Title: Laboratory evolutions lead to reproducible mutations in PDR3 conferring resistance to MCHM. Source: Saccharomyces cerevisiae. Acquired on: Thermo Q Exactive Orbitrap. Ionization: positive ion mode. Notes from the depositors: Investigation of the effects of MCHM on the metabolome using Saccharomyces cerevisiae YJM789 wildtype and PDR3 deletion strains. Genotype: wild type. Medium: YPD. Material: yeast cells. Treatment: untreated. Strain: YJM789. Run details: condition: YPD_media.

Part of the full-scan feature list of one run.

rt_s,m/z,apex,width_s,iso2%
60,222.113,9.0e4,5,-
60,401.266,8.7e4,3,-
61,196.097,1.5e6,5,-
61,59.074,1.3e6,3,-
61,154.087,6.4e5,8,-
61,440.214,5.3e5,6,-
61,269.186,2.9e5,17,-
61,202.155,2.1e5,4,-
61,388.254,1.9e5,30,-
61,168.102,1.7e5,15,-
61,343.161,1.2e5,10,-
61,550.627,1.0e5,3,-
61,69.046,9.6e4,6,-
62,243.113,1.7e6,5,-
62,245.161,9.4e5,5,-
62,219.207,7.0e5,13,-
62,313.176,6.5e5,4,-
62,321.202,4.5e5,10,-
62,263.197,3.9e5,4,-
62,273.121,3.6e5,4,-
62,174.113,2.7e5,10,-
62,360.192,2.7e5,3,-
62,191.176,2.4e5,6,-
62,198.027,2.0e5,6,-
62,428.178,1.5e5,3,-
62,393.210,1.4e5,7,-
62,532.291,1.1e5,6,-
62,178.073,8.9e4,4,-
62,88.076,1.1e6,36,-
62,307.044,5.2e5,5,-
62,90.092,4.5e5,16,-
62,537.169,4.4e5,3,-
62,138.043,3.5e5,5,-
62,332.097,3.3e5,4,-
62,236.163,3.0e5,4,-
62,408.149,2.9e5,3,-
62,112.520,2.8e5,10,-
62,252.007,1.5e5,4,-
62,218.979,1.5e5,5,-
62,213.983,9.5e4,5,-
63,245.077,8.9e5,5,-
63,455.214,6.9e5,6,-
63,346.234,5.3e5,2,-
63,133.530,3.4e5,12,-
63,91.505,2.7e5,12,-
63,215.984,2.1e5,20,-
63,270.085,2.1e5,3,-
63,121.975,1.9e5,18,-
63,477.195,1.9e5,5,-
63,217.980,1.6e5,13,-
63,230.152,1.6e5,3,-
63,65.014,1.6e5,35,-
63,120.102,1.4e5,7,-
63,289.041,1.3e5,6,-
63,106.040,1.1e5,20,-
63,305.080,1.1e5,3,-
63,97.065,9.0e4,7,-
64,191.151,4.9e5,5,-
64,141.984,2.0e5,22,-
64,174.957,1.9e5,18,-
64,140.986,1.2e5,15,-
64,199.108,1.2e5,3,-
65,355.162,1.2e6,5,-
65,406.173,6.9e5,4,-
65,209.059,4.3e5,4,-
65,59.061,4.1e5,36,-
65,328.151,3.7e5,3,-
65,263.088,3.2e5,3,-
65,550.251,2.3e5,4,-
65,231.041,2.0e5,3,-
65,133.061,1.6e5,9,-
65,236.998,1.4e5,6,-
65,302.196,1.2e5,26,-
66,226.012,6.6e5,26,-
66,176.067,4.9e5,3,-
66,158.040,3.9e5,13,-
66,279.192,3.5e5,8,-
66,319.114,2.2e5,4,-
66,454.230,2.0e5,6,-
66,174.149,1.3e5,23,-
66,112.051,1.3e5,15,-
66,82.049,1.1e5,10,-
66,183.010,1.0e5,6,-
66,254.077,1.2e6,5,-
66,182.082,7.5e5,6,-
66,91.055,5.2e5,5,-
66,77.039,3.8e5,4,-
66,237.087,3.2e5,4,-
66,299.160,3.1e5,3,-
66,552.296,3.0e5,4,-
66,399.128,2.6e5,4,-
66,145.108,2.1e5,15,-
66,184.083,1.9e5,5,-
66,407.239,1.4e5,6,-
66,218.108,1.4e5,28,-
66,330.130,1.3e5,4,-
66,232.155,1.3e5,14,-
66,318.279,1.2e5,26,-
66,79.030,1.2e5,19,-
66,468.420,1.2e5,5,-
